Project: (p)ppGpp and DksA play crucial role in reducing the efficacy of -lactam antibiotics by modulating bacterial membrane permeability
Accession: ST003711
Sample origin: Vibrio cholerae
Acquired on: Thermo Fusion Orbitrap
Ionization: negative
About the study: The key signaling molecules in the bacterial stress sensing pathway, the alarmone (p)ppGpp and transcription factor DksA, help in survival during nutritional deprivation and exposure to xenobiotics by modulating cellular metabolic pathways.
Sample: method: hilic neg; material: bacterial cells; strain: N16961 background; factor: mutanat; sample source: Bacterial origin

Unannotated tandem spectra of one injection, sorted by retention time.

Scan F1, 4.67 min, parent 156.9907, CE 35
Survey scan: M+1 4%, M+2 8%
	59.0135:100

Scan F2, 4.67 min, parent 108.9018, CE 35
	54.9292:79
	54.9811:71
	55.3289:81
	56.4733:86
	57.2645:76
	57.3432:84
	63.8351:91
	65.4529:98
	71.7061:100

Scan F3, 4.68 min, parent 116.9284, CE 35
	73.0291:100
	99.0084:7

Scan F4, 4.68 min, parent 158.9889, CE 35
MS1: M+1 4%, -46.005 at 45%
	59.0135:100
	61.0176:6

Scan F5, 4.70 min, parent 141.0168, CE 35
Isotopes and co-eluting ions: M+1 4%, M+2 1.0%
	59.0135:100

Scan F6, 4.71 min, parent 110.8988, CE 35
	59.9370:96
	79.0913:97
	93.1101:100

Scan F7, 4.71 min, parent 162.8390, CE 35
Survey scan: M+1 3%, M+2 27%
	61.9879:38
	71.8571:24
	72.1686:28
	82.2638:21
	99.3331:22
	99.4971:28
	115.4576:27
	162.8385:100

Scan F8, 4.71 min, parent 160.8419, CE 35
	59.0134:58
	68.8973:28
	135.9469:24
	160.8413:100

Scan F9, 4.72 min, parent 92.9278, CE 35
	59.0134:100
	64.0062:71
	65.0140:86
	65.9297:48

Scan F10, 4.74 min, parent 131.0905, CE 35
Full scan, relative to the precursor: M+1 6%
	50.9162:32
	63.0669:26
	131.0899:100

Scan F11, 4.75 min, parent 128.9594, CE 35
	55.7049:76
	60.4235:100
	71.7856:100
	77.5377:90
	90.7170:91
	103.8262:92
	112.8503:88
	113.2755:86

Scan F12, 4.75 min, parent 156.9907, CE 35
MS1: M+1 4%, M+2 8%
	59.0135:100
